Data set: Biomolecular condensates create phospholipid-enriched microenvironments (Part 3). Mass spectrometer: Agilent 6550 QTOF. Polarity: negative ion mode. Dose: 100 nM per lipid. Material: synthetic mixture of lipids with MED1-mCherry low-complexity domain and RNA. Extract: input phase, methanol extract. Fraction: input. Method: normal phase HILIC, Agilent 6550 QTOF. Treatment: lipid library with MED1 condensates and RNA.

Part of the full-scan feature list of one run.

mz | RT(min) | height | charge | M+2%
371.868 | 8.98 | 1.0e4 | - | -
281.249 | 8.98 | 9.4e3 | - | -
243.095 | 8.98 | 9.1e3 | - | -
284.942 | 8.98 | 9.0e3 | - | -
118.051 | 8.98 | 8.6e3 | - | -
473.019 | 8.98 | 7.9e3 | - | -
297.159 | 8.98 | 7.8e3 | - | -
138.020 | 8.98 | 7.7e3 | - | -
267.233 | 8.98 | 7.1e3 | - | -
194.089 | 8.98 | 7.1e3 | - | -
335.901 | 8.98 | 6.8e3 | - | -
153.023 | 8.98 | 6.0e3 | - | -
483.026 | 8.98 | 5.5e3 | - | -
60.017 | 9.00 | 3.6e4 | - | -
185.057 | 9.00 | 2.5e4 | - | -
352.216 | 9.00 | 2.4e4 | - | -
403.016 | 9.00 | 2.1e4 | 1 | -
176.996 | 9.00 | 1.8e4 | - | -
348.903 | 9.00 | 1.6e4 | - | -
141.067 | 9.00 | 1.0e4 | - | -
92.996 | 9.00 | 9.1e3 | - | -
346.007 | 9.00 | 7.9e3 | - | -
257.139 | 9.00 | 7.9e3 | - | -
273.090 | 9.00 | 6.4e3 | - | -
221.019 | 9.00 | 6.3e3 | - | -
649.061 | 9.00 | 6.3e3 | - | -
415.019 | 9.00 | 6.1e3 | - | -
457.011 | 9.00 | 5.9e3 | - | -
237.147 | 9.00 | 5.9e3 | - | -
242.988 | 9.01 | 1.9e4 | - | -
143.074 | 9.01 | 1.2e4 | - | -
166.017 | 9.01 | 9.0e3 | - | -
323.070 | 9.01 | 8.9e3 | - | -
186.085 | 9.01 | 7.9e3 | - | -
139.999 | 9.01 | 6.7e3 | - | -
367.213 | 9.01 | 6.4e3 | - | -
266.931 | 9.03 | 1.9e4 | - | -
359.003 | 9.03 | 1.5e4 | - | -
226.996 | 9.03 | 1.2e4 | - | -
215.060 | 9.03 | 1.2e4 | - | -
331.019 | 9.03 | 1.0e4 | - | -
723.001 | 9.03 | 8.8e3 | - | -
140.989 | 9.03 | 7.4e3 | - | -
368.016 | 9.03 | 7.0e3 | - | -
475.015 | 9.03 | 6.1e3 | - | -
471.011 | 9.03 | 5.5e3 | - | -
645.071 | 9.05 | 8.3e3 | - | -
330.893 | 9.06 | 2.1e4 | - | -
703.009 | 9.06 | 1.2e4 | 1 | -
205.029 | 9.06 | 7.7e3 | - | -
451.006 | 9.06 | 7.6e3 | - | -
252.133 | 9.06 | 7.6e3 | - | -
128.998 | 9.06 | 5.7e3 | - | -
467.015 | 9.08 | 1.9e4 | - | -
369.997 | 9.08 | 1.7e4 | - | -
329.024 | 9.08 | 8.0e3 | - | -
283.015 | 9.08 | 7.0e3 | - | -
218.946 | 9.08 | 6.3e3 | - | -
706.017 | 9.08 | 6.0e3 | - | -
464.977 | 9.10 | 1.9e4 | - | -
302.010 | 9.10 | 1.2e4 | - | -
610.069 | 9.10 | 1.1e4 | - | -
413.021 | 9.10 | 1.0e4 | - | -
720.995 | 9.10 | 9.7e3 | - | -
707.010 | 9.10 | 8.6e3 | - | -
287.008 | 9.10 | 6.7e3 | - | -
708.014 | 9.10 | 6.5e3 | - | -
716.995 | 9.11 | 2.8e4 | 1 | 93
699.009 | 9.11 | 1.9e4 | 1 | 81
738.987 | 9.11 | 8.0e3 | - | -
356.893 | 9.11 | 7.3e3 | - | -
1045.022 | 9.11 | 6.9e3 | - | -
740.986 | 9.11 | 6.6e3 | - | -
523.000 | 9.11 | 6.5e3 | - | -
457.017 | 9.11 | 5.8e3 | - | -
419.033 | 9.13 | 1.4e4 | - | -
374.015 | 9.13 | 1.3e4 | - | -
424.994 | 9.13 | 1.0e4 | - | -
250.012 | 9.13 | 9.0e3 | - | -
520.974 | 9.13 | 8.8e3 | - | -
304.014 | 9.13 | 8.4e3 | - | -
297.009 | 9.13 | 6.3e3 | - | -
369.060 | 9.15 | 3.3e4 | - | -
269.139 | 9.15 | 1.7e4 | - | -
890.964 | 9.15 | 1.2e4 | - | -
196.904 | 9.15 | 1.1e4 | - | -
207.006 | 9.15 | 9.9e3 | - | -
393.015 | 9.15 | 9.1e3 | - | -
411.009 | 9.15 | 7.7e3 | - | -
286.000 | 9.15 | 7.5e3 | - | -
146.045 | 9.15 | 7.3e3 | - | -
258.016 | 9.15 | 7.2e3 | - | -
451.011 | 9.15 | 7.0e3 | - | -
528.957 | 9.15 | 6.3e3 | - | -
607.129 | 9.15 | 5.5e3 | - | -
173.957 | 9.16 | 2.6e4 | - | -
248.080 | 9.16 | 2.4e4 | - | -
370.002 | 9.16 | 1.6e4 | - | -
272.885 | 9.16 | 1.1e4 | - | -
304.077 | 9.16 | 1.0e4 | - | -
